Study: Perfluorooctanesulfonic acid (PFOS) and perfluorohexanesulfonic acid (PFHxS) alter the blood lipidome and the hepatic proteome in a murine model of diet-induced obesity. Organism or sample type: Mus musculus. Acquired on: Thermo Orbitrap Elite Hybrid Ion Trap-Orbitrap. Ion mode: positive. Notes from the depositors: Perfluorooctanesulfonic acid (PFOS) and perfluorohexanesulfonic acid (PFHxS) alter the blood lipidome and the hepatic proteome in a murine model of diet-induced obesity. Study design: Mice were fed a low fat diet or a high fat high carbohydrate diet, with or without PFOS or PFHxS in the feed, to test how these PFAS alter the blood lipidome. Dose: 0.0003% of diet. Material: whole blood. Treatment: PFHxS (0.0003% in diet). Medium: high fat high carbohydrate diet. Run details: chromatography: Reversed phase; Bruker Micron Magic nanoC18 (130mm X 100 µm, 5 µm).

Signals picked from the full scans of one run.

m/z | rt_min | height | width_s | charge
501.320 | 32.68 | 6.5e2 | 20 | -
749.961 | 32.73 | 6.9e2 | 27 | -
375.095 | 32.73 | 6.9e2 | 29 | -
679.400 | 32.75 | 1.9e3 | 25 | 2
687.914 | 32.75 | 1.2e3 | 33 | 2
723.426 | 32.75 | 1.1e3 | 20 | -
705.433 | 32.75 | 1.0e3 | 27 | 2
677.395 | 32.75 | 8.1e2 | 20 | -
683.421 | 32.75 | 8.1e2 | 32 | -
657.889 | 32.75 | 8.0e2 | 36 | -
846.506 | 32.75 | 7.7e2 | 13 | -
538.162 | 32.79 | 1.3e4 | 385 | -
368.241 | 32.79 | 1.2e3 | 10 | -
654.125 | 32.79 | 1.0e3 | 211 | -
449.149 | 32.79 | 8.9e2 | 63 | -
727.446 | 32.79 | 8.6e2 | 19 | -
631.353 | 32.79 | 8.3e2 | 25 | -
563.319 | 32.79 | 8.3e2 | 33 | -
597.132 | 32.79 | 6.9e2 | 49 | -
465.282 | 32.79 | 6.7e2 | 33 | -
701.413 | 32.82 | 1.1e3 | 31 | 2
702.440 | 32.82 | 8.3e2 | 30 | -
648.380 | 32.82 | 7.7e2 | 27 | -
612.180 | 32.85 | 9.9e3 | 313 | -
753.953 | 32.85 | 1.1e3 | 27 | -
441.209 | 32.85 | 1.0e3 | 43 | -
432.068 | 32.85 | 9.5e2 | 42 | -
477.246 | 32.85 | 7.8e2 | 40 | -
697.362 | 32.85 | 7.4e2 | 19 | -
731.940 | 32.89 | 1.6e3 | 16 | 2
709.927 | 32.89 | 1.2e3 | 33 | 2
723.929 | 32.89 | 1.2e3 | 19 | -
762.484 | 32.89 | 9.8e2 | 14 | -
745.440 | 32.89 | 9.4e2 | 27 | -
658.414 | 32.89 | 7.9e2 | 54 | -
692.406 | 32.89 | 7.4e2 | 27 | -
505.104 | 32.92 | 1.4e4 | 315 | 1
560.327 | 32.92 | 8.1e2 | 15 | -
353.230 | 32.95 | 7.3e3 | 23 | 1
613.181 | 32.95 | 3.9e3 | 307 | -
